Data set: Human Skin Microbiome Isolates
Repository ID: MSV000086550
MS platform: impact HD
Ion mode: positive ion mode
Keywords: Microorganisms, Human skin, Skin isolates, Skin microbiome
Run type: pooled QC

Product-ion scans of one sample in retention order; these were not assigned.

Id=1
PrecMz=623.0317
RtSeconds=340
# ProductMz  RA
331.9426  130
393.9623  234
413.9711  150
415.9661  139
455.9837  189
475.9885  240
477.9854  380
540.0033  999
558.0148  332
623.0322  958
//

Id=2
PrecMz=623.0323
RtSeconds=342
# ProductMz  RA
331.9442  123
393.9631  239
413.9698  173
415.9664  147
455.9827  209
475.9899  257
477.9858  387
540.0045  999
558.0156  348
623.0325  969
//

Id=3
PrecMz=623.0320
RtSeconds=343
# ProductMz  RA
393.9630  242
413.9700  158
415.9637  165
455.9823  196
475.9895  223
477.9846  389
540.0037  999
541.0062  117
558.0153  342
623.0312  938
//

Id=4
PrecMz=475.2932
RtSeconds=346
# ProductMz  RA
223.0449  92
225.0235  77
251.0303  999
252.0342  136
299.0486  115
307.0965  933
308.1003  155
363.1627  803
364.1651  206
473.3400  51
//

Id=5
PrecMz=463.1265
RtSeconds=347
# ProductMz  RA
207.0122  253
223.0449  563
224.0453  137
225.0247  918
226.0258  209
281.0371  380
284.9969  149
299.0489  999
300.0499  289
301.0487  127
//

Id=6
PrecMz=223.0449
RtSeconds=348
# ProductMz  RA
150.9957  69
169.0104  81
190.9802  936
191.9832  72
192.9720  69
207.0118  999
208.0107  57
208.9922  927
209.9926  126
210.9888  58
//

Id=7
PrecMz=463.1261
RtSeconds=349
# ProductMz  RA
207.0121  268
223.0449  600
225.0247  976
226.0253  220
281.0369  402
282.0381  134
284.9956  165
299.0485  999
300.0498  301
301.0469  161
//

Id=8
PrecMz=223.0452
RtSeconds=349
# ProductMz  RA
73.0079  111
91.0231  55
188.9990  74
190.9799  619
191.9792  72
207.0119  629
208.0116  102
208.9919  999
209.9901  92
215.9691  58
//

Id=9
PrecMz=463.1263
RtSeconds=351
# ProductMz  RA
207.0118  203
223.0452  619
225.0243  999
226.0269  221
227.0220  107
281.0384  243
282.0381  134
299.0492  858
300.0476  338
301.0480  139
//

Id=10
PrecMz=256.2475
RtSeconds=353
# ProductMz  RA
69.0315  36
86.0248  29
88.0401  132
102.0585  101
116.0759  49
130.0944  31
130.9718  45
148.9841  32
256.2469  999
//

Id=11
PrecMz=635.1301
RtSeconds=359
# ProductMz  RA
304.2520  94
305.2578  33
353.2566  279
354.2597  71
617.1216  19
633.1527  36
633.4494  215
635.1298  999
//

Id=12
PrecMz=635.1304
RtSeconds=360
# ProductMz  RA
304.2527  25
305.2516  16
353.2567  86
354.2557  41
357.0586  14
617.1141  15
633.1505  19
633.4567  82
635.1292  999
//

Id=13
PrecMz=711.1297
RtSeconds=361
# ProductMz  RA
86.0593  33
231.0614  69
427.2442  28
428.2362  32
429.2709  27
693.1224  38
711.1320  999
//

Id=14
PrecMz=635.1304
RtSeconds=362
# ProductMz  RA
353.2529  38
633.1475  28
633.4583  305
635.1306  999
//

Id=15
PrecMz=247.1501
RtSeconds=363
# ProductMz  RA
83.0231  53
98.0122  50
120.0499  143
124.0572  999
125.0610  67
148.0602  345
149.0595  48
154.0485  108
165.0882  95
189.0878  53
//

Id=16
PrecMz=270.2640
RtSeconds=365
# ProductMz  RA
88.0423  78
102.0580  100
130.0946  63
158.1298  38
214.1971  40
270.2643  999
//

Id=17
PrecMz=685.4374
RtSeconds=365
# ProductMz  RA
115.0549  23
685.4366  999
//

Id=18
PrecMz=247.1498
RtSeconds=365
# ProductMz  RA
83.0250  57
98.0252  79
107.0276  66
120.0511  182
121.0542  60
124.0571  999
125.0644  47
148.0621  213
154.0484  163
189.0927  46
//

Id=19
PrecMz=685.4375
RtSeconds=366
# ProductMz  RA
115.0549  22
311.2807  16
685.4372  999
//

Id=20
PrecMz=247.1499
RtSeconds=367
# ProductMz  RA
98.0252  50
107.0286  96
120.0496  244
124.0568  999
148.0622  162
149.0620  55
154.0481  90
165.0880  71
189.0942  53
//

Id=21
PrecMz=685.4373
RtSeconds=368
# ProductMz  RA
685.4358  999
//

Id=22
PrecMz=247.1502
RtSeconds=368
# ProductMz  RA
107.0295  114
120.0497  156
124.0578  999
125.0604  125
148.0597  271
154.0472  161
165.0894  48
172.0881  63
174.1074  50
245.1113  65
//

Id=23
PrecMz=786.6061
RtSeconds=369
# ProductMz  RA
184.0509  999
185.0538  75
186.0569  11
194.9819  16
786.6112  59
//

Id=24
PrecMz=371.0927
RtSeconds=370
# ProductMz  RA
73.0093  282
149.0186  150
266.9840  642
268.9665  361
281.0379  224
283.0168  171
284.9957  999
285.9966  185
286.9951  189
299.0479  531
//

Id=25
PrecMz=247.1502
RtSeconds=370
# ProductMz  RA
65.9952  43
70.0264  38
103.0205  41
107.0275  74
120.0516  119
124.0574  999
148.0601  264
154.0478  129
165.0898  84
166.0911  38
//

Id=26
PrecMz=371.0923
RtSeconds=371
# ProductMz  RA
73.0088  228
149.0190  109
266.9836  490
268.9646  300
281.0356  168
283.0161  99
284.9954  999
285.9956  250
286.9921  119
299.0493  340
//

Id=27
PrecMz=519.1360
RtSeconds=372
# ProductMz  RA
147.0393  163
149.0190  332
167.0307  233
225.0252  115
239.0781  112
281.0367  458
282.0392  130
299.0477  999
300.0496  286
344.9668  252
//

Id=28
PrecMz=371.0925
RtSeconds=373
# ProductMz  RA
73.0089  282
149.0183  160
266.9840  565
267.9854  138
268.9637  301
281.0375  153
284.9960  999
285.9969  198
286.9945  169
299.0490  391
//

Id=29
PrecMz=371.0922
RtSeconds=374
# ProductMz  RA
73.0085  199
266.9833  619
267.9845  100
268.9637  341
281.0376  194
283.0161  116
284.9958  999
285.9954  258
286.9933  167
299.0482  410
//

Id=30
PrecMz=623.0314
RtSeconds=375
# ProductMz  RA
331.9432  114
393.9625  199
413.9702  127
415.9652  116
455.9822  183
475.9897  233
477.9849  368
540.0037  999
558.0134  327
623.0311  941
//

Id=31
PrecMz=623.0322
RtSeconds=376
# ProductMz  RA
331.9442  126
393.9627  235
413.9702  159
415.9651  170
455.9818  234
475.9888  254
477.9862  398
540.0042  999
558.0151  374
623.0312  980
//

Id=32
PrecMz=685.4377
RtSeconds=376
# ProductMz  RA
685.3299  15
685.4367  999
685.7200  8
//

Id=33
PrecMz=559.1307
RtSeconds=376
# ProductMz  RA
356.0567  57
559.1282  999
//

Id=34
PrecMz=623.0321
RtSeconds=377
# ProductMz  RA
331.9432  139
393.9623  208
413.9704  149
415.9669  141
455.9831  176
475.9886  228
477.9850  366
540.0032  999
558.0143  304
623.0315  892
//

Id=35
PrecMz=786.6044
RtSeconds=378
# ProductMz  RA
86.0604  18
124.9724  17
184.0511  999
185.0539  80
186.0559  11
194.9820  23
617.5504  13
786.6034  72
//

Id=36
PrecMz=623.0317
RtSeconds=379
# ProductMz  RA
331.9430  131
393.9632  235
413.9705  127
415.9666  144
455.9824  175
475.9895  243
477.9848  404
540.0040  999
558.0150  319
623.0312  991
//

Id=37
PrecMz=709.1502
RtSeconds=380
# ProductMz  RA
115.0564  16
299.0578  16
299.2461  14
300.0547  13
355.0584  17
381.2818  12
431.0795  14
707.1606  25
707.4731  13
709.1497  999
//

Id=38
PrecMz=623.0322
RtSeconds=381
# ProductMz  RA
331.9426  127
393.9639  250
413.9709  177
415.9651  149
455.9828  223
475.9893  239
477.9846  364
540.0042  999
558.0151  328
623.0323  940
//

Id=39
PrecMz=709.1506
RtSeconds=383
# ProductMz  RA
223.0462  21
353.2548  31
355.0630  25
356.0605  21
381.2928  42
551.3273  21
607.3923  30
706.5164  30
707.1708  40
709.1496  999
//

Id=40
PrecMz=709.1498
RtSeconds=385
# ProductMz  RA
353.2581  129
358.0554  52
381.2896  148
495.2603  45
607.3910  48
706.5101  94
707.1707  121
707.3789  52
707.5162  50
709.1504  999
//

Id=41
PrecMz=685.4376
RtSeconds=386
# ProductMz  RA
682.2980  7
685.4356  999
//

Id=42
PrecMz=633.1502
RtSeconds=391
# ProductMz  RA
223.0454  53
225.0420  26
284.9984  18
300.0525  17
301.0466  41
355.0608  35
356.0605  27
357.0583  80
358.0591  22
633.1503  999
//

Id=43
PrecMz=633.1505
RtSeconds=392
# ProductMz  RA
223.0450  64
225.0292  33
284.9960  32
286.9935  40
299.0494  39
301.0475  35
355.0597  54
356.0602  55
357.0573  88
633.1496  999
//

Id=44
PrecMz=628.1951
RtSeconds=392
# ProductMz  RA
223.0448  501
225.0250  268
266.9839  156
284.9955  404
299.0492  485
355.0597  999
356.0606  373
357.0580  206
359.0188  217
371.0912  168
//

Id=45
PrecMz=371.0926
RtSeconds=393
# ProductMz  RA
73.0085  284
266.9845  662
268.9657  231
281.0370  136
283.0194  143
284.9949  999
285.9958  203
286.9950  145
299.0491  385
300.0487  97
//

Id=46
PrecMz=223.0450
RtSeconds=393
# ProductMz  RA
73.0089  60
150.9989  68
169.0110  62
190.9788  779
191.9816  83
207.0119  842
208.0142  119
208.9917  999
209.9927  178
210.9901  140
//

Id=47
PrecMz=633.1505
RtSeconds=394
# ProductMz  RA
223.0449  52
225.0398  36
284.9957  36
286.9938  32
299.0498  36
301.0469  37
355.0593  57
356.0609  45
357.0584  108
633.1500  999
//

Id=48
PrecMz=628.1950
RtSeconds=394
# ProductMz  RA
223.0450  537
225.0247  271
281.0366  170
284.9961  426
299.0487  460
355.0600  999
356.0605  403
357.0576  202
359.0194  241
371.0918  165
//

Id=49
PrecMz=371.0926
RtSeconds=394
# ProductMz  RA
73.0087  286
167.0302  136
266.9835  556
268.9636  351
281.0385  143
284.9955  999
285.9972  195
286.9920  175
299.0490  493
300.0492  141
//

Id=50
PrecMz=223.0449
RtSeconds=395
# ProductMz  RA
150.9979  73
169.0098  48
190.9795  719
191.9784  69
192.9765  77
207.0119  717
208.0127  96
208.9919  999
209.9940  69
210.9879  96
//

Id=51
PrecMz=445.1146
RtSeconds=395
# ProductMz  RA
73.0091  328
147.0391  328
149.0181  872
167.0306  459
207.0113  270
225.0242  477
324.9743  275
341.0043  271
359.0182  999
360.0183  486
//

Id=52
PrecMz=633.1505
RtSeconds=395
# ProductMz  RA
223.0449  71
225.0401  49
284.9951  47
286.9938  45
299.0489  53
301.0473  61
355.0594  72
356.0603  69
357.0583  151
633.1498  999
//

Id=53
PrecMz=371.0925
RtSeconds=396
# ProductMz  RA
73.0093  241
266.9848  554
267.9832  138
268.9639  273
281.0366  109
283.0191  108
284.9955  999
285.9973  246
286.9926  173
299.0480  425
//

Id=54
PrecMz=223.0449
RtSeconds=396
# ProductMz  RA
132.9835  43
169.0106  109
190.9797  728
191.9796  95
192.9777  66
207.0123  689
208.0143  87
208.9916  999
209.9919  102
210.9875  75
//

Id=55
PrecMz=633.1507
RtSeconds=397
# ProductMz  RA
223.0457  73
225.0251  49
286.9929  66
299.0492  65
301.0478  61
355.0598  71
356.0601  62
357.0581  124
358.0595  47
633.1500  999
//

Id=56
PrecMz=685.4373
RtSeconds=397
# ProductMz  RA
685.4371  999
//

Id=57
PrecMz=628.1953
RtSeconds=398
# ProductMz  RA
223.0449  517
225.0249  387
284.9958  411
285.9964  225
299.0482  520
300.0479  168
355.0605  999
356.0610  438
357.0584  207
359.0200  188
//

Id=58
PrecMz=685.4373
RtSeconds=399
# ProductMz  RA
311.2819  6
685.4366  999
//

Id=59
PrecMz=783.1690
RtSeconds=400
# ProductMz  RA
124.0570  24
184.0513  999
185.0557  35
223.0456  24
299.0506  33
355.0608  28
356.0606  44
357.0612  41
781.1911  40
783.1698  911
//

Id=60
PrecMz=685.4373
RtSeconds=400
# ProductMz  RA
685.4371  999
//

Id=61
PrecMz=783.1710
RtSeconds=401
# ProductMz  RA
124.0566  33
184.0507  952
185.0545  51
194.9810  32
223.0433  40
299.0474  25
355.0623  34
357.0580  52
781.1902  31
783.1701  999
//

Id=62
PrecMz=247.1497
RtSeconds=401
# ProductMz  RA
70.0269  24
83.0243  31
107.0279  107
120.0510  66
124.0571  999
125.0594  40
148.0608  208
154.0485  82
165.0897  68
172.0916  23
//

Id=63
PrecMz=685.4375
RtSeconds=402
# ProductMz  RA
685.4379  999
//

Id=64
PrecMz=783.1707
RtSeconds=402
# ProductMz  RA
124.0578  26
124.9704  26
184.0511  999
185.0550  51
194.9812  32
355.0611  36
357.0560  32
780.2136  27
781.2003  40
783.1697  878
//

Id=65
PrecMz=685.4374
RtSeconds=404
# ProductMz  RA
685.4377  999
//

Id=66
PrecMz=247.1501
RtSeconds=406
# ProductMz  RA
98.0259  29
107.0289  58
120.0502  99
124.0573  999
125.0559  55
148.0610  310
149.0620  38
154.0481  112
165.0890  130
//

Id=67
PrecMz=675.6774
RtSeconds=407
# ProductMz  RA
97.0673  55
114.0586  56
121.0716  78
128.0776  64
135.0904  58
303.2913  200
321.3030  259
322.3085  64
338.3314  999
339.3333  299
//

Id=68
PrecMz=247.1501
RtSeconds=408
# ProductMz  RA
70.0266  19
83.0252  38
107.0289  60
120.0510  102
124.0574  999
125.0597  39
126.0639  20
148.0602  224
154.0476  51
165.0895  105
//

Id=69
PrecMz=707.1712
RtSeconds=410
# ProductMz  RA
223.0450  34
284.9958  35
299.0487  41
301.0459  27
355.0598  67
356.0609  68
357.0578  100
359.0177  29
361.0168  42
707.1705  999
//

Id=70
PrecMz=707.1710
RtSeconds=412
# ProductMz  RA
223.0451  49
284.9959  38
299.0494  52
301.0477  44
355.0599  81
356.0610  63
357.0586  117
359.0187  39
361.0178  47
707.1705  999
//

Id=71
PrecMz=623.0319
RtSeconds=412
# ProductMz  RA
393.9633  189
413.9711  115
415.9654  131
455.9833  176
475.9891  224
477.9854  363
540.0040  886
541.0051  96
558.0158  311
623.0317  999
//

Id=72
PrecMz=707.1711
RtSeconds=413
# ProductMz  RA
223.0450  65
284.9960  43
299.0491  54
301.0471  43
355.0604  88
356.0615  68
357.0583  123
359.0195  44
361.0171  51
707.1707  999
//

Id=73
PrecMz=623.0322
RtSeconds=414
# ProductMz  RA
393.9632  202
413.9694  139
415.9653  124
455.9825  189
475.9892  227
477.9854  354
540.0032  999
541.0061  94
558.0152  323
623.0313  958
//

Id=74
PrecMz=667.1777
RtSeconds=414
# ProductMz  RA
149.0186  253
225.0243  300
239.0780  264
284.9954  223
341.0070  404
355.0593  288
359.0189  999
360.0200  382
429.0814  211
496.2670  244
//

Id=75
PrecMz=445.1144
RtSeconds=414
# ProductMz  RA
73.0088  277
147.0382  309
149.0183  604
167.0315  595
225.0240  659
226.0241  231
324.9759  296
341.0065  556
359.0185  999
360.0184  305
//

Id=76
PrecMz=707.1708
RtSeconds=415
# ProductMz  RA
223.0448  54
284.9959  39
299.0491  54
301.0467  45
355.0598  80
356.0606  70
357.0586  115
359.0190  41
361.0173  44
707.1703  999
//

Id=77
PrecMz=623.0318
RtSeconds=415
# ProductMz  RA
331.9435  117
393.9625  228
413.9698  122
415.9673  139
455.9812  180
475.9891  232
477.9852  355
540.0036  969
558.0143  306
623.0317  999
//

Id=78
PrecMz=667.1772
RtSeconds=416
# ProductMz  RA
225.0253  261
239.0778  253
284.9965  209
341.0071  329
355.0598  251
359.0186  999
360.0194  304
495.2621  298
496.2648  345
552.3295  212
//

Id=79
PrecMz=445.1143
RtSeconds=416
# ProductMz  RA
73.0090  298
147.0389  276
149.0186  655
167.0308  618
207.0109  247
225.0243  493
341.0045  467
342.9868  329
359.0179  999
360.0202  373
//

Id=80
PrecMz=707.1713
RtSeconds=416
# ProductMz  RA
223.0445  62
284.9960  52
299.0490  61
301.0475  48
355.0602  103
356.0611  72
357.0586  133
359.0183  48
361.0165  64
707.1706  999
//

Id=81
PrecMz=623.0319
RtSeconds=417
# ProductMz  RA
331.9429  120
393.9626  224
413.9695  149
415.9650  145
455.9824  187
475.9881  224
477.9851  379
540.0031  999
558.0150  316
623.0316  962
//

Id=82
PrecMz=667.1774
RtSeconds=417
# ProductMz  RA
341.0088  168
359.0196  393
439.1969  458
440.2019  290
495.2625  893
496.2652  999
497.2685  223
551.3261  378
552.3295  699
608.3932  344
//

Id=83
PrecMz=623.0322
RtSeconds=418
# ProductMz  RA
331.9435  137
393.9630  234
413.9695  146
415.9659  146
455.9821  205
475.9902  226
477.9848  390
540.0038  999
558.0146  305
623.0315  918
//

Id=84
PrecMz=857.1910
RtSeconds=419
# ProductMz  RA
223.0432  36
299.0475  45
355.0612  45
356.0609  48
357.0584  40
359.0161  31
429.0819  27
685.4408  28
855.2065  32
857.1910  999
//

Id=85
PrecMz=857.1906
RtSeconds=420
# ProductMz  RA
223.0440  42
225.0262  28
355.0606  73
356.0643  40
357.0572  50
429.0875  30
431.0792  29
685.4383  47
686.4423  38
857.1887  999
//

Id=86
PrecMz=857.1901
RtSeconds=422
# ProductMz  RA
223.0432  26
299.0491  27
355.0615  58
356.0587  27
357.0621  35
607.3887  24
685.4353  31
686.4446  24
855.2208  29
857.1898  999
//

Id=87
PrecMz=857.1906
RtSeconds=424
# ProductMz  RA
355.0607  60
356.0559  38
357.0656  38
429.0811  41
431.0894  24
607.3925  25
685.4432  63
686.4300  32
855.2017  66
857.1909  999
//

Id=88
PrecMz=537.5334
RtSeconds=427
# ProductMz  RA
225.0248  27
256.2450  48
281.2801  209
282.2649  999
283.2687  210
284.2767  56
299.2933  215
300.2952  42
311.2809  42
497.2720  19
//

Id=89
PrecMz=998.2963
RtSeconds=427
# ProductMz  RA
284.9951  142
299.0481  367
355.0605  999
356.0597  365
357.0578  281
359.0198  403
371.0914  474
429.0822  380
430.0826  155
445.1147  191
//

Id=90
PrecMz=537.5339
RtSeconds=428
# ProductMz  RA
256.2476  49
262.2358  19
281.2808  161
282.2657  999
283.2676  291
284.2762  51
299.2933  144
300.2959  38
311.2889  34
355.0624  25
//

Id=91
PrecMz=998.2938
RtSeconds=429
# ProductMz  RA
223.0457  174
299.0480  342
355.0600  999
356.0620  309
357.0583  227
359.0190  356
371.0929  469
372.0921  142
429.0826  414
430.0839  181
//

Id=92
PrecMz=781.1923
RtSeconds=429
# ProductMz  RA
184.0507  166
223.0457  61
299.0499  72
300.0494  59
355.0608  99
356.0608  99
357.0564  116
358.0614  55
359.0147  65
781.1909  999
//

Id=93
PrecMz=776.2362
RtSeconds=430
# ProductMz  RA
223.0451  369
281.0360  188
284.9955  226
299.0492  489
355.0597  999
356.0613  352
357.0572  228
359.0186  442
371.0920  279
429.0827  230
//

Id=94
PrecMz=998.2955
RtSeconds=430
# ProductMz  RA
223.0461  158
299.0491  311
355.0605  999
356.0604  292
357.0585  166
359.0202  327
371.0910  498
372.0926  165
429.0814  418
445.1142  183
//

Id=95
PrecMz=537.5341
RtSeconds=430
# ProductMz  RA
254.2373  33
256.2492  54
281.2806  170
282.2652  999
283.2686  264
284.2747  83
299.2943  257
300.2957  65
311.2815  66
355.0580  26
//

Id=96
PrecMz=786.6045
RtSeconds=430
# ProductMz  RA
124.0576  45
184.0508  599
185.0536  31
194.9822  22
551.3284  31
607.3891  37
663.4532  22
783.1906  999
784.1890  859
786.6080  45
//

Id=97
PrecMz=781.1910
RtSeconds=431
# ProductMz  RA
223.0452  80
284.9952  80
299.0487  113
301.0470  60
355.0597  191
356.0608  152
357.0576  173
359.0202  84
361.0168  70
781.1902  999
//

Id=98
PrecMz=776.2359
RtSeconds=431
# ProductMz  RA
223.0447  288
281.0368  150
284.9961  245
299.0491  448
355.0601  999
356.0612  389
357.0587  200
359.0193  389
371.0921  284
429.0813  219
//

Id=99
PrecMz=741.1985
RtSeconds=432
# ProductMz  RA
149.0188  391
167.0311  257
239.0772  288
281.0374  367
299.0481  999
300.0487  297
341.0065  193
355.0587  187
359.0178  411
415.0286  257
//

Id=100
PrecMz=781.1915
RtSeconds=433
# ProductMz  RA
223.0452  86
299.0492  120
301.0474  67
355.0599  198
356.0608  152
357.0582  192
359.0199  85
360.0201  68
361.0179  75
781.1913  999
//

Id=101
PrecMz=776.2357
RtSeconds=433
# ProductMz  RA
223.0449  329
281.0369  160
284.9958  239
299.0489  465
355.0599  999
356.0608  365
357.0587  199
359.0186  379
371.0923  302
429.0828  227
//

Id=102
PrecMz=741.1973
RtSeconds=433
# ProductMz  RA
149.0180  317
167.0313  254
225.0246  210
239.0779  266
281.0373  342
299.0484  999
300.0499  286
355.0609  220
359.0182  525
415.0301  256
//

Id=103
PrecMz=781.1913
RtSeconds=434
# ProductMz  RA
223.0453  89
284.9956  74
299.0491  119
301.0467  81
355.0602  214
356.0611  170
357.0584  209
359.0192  85
361.0166  79
781.1905  999
//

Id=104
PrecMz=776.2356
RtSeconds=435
# ProductMz  RA
223.0451  310
281.0374  167
284.9956  241
299.0490  455
355.0604  999
356.0612  373
357.0581  223
359.0195  365
371.0923  285
429.0820  227
//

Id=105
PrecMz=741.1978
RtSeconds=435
# ProductMz  RA
149.0186  312
167.0312  260
225.0243  201
239.0775  277
281.0369  362
299.0489  999
300.0490  271
355.0594  194
359.0189  530
415.0299  243
//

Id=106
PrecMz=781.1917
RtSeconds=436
# ProductMz  RA
223.0452  89
299.0499  128
300.0492  71
355.0603  202
356.0613  163
357.0587  206
359.0194  82
360.0204  70
361.0175  73
781.1914  999
//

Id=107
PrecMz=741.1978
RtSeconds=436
# ProductMz  RA
149.0185  310
167.0311  223
225.0238  186
239.0778  289
281.0369  381
299.0484  999
300.0490  258
355.0598  185
359.0194  457
415.0298  274
//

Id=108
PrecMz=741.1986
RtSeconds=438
# ProductMz  RA
149.0184  350
167.0315  280
225.0240  254
239.0777  243
281.0374  352
299.0484  999
300.0491  281
359.0185  518
360.0193  199
415.0302  237
//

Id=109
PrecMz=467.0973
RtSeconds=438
# ProductMz  RA
193.0602  18
209.0195  13
223.0384  13
225.0232  20
226.0233  18
283.2549  12
297.1180  16
343.0049  13
361.0126  16
467.0971  999
//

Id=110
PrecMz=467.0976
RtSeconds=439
# ProductMz  RA
107.9344  20
149.0164  25
221.0587  19
223.0477  21
230.2315  26
235.1114  19
300.0646  20
361.0111  21
467.0953  999
//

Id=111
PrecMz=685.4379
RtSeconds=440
# ProductMz  RA
149.0190  89
225.0237  119
239.0771  181
284.9974  143
355.0588  155
359.0195  340
360.0203  108
361.0173  93
429.0832  204
685.4363  999
//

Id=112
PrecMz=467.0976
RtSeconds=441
# ProductMz  RA
465.2117  32
467.0962  999
//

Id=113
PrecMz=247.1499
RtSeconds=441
# ProductMz  RA
83.0232  42
107.0283  115
120.0515  59
124.0576  999
125.0585  44
148.0606  292
154.0468  54
165.0900  90
189.0903  23
206.1223  22
//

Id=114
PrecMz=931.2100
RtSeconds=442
# ProductMz  RA
223.0475  32
355.0612  126
356.0615  111
357.0569  68
359.0197  37
373.0906  39
429.0867  38
430.0804  36
929.2270  69
931.2102  999
//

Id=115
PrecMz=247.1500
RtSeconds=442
# ProductMz  RA
83.0246  22
107.0283  82
120.0513  82
121.0538  20
124.0575  999
125.0597  52
148.0601  242
149.0617  27
154.0466  23
165.0876  102
//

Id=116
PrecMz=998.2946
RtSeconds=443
# ProductMz  RA
223.0453  154
299.0485  286
355.0601  999
356.0598  338
357.0567  214
359.0200  314
371.0924  422
372.0940  142
429.0819  315
445.1156  143
//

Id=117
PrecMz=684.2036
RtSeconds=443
# ProductMz  RA
225.0243  339
239.0781  441
299.0496  230
341.0072  435
355.0574  593
356.0614  261
359.0188  999
360.0193  318
429.0816  544
430.0830  330
//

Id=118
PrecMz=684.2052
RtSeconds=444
# ProductMz  RA
221.0661  253
225.0241  384
239.0773  417
299.0489  318
341.0078  432
355.0614  601
356.0594  260
359.0193  999
360.0185  304
429.0836  617
//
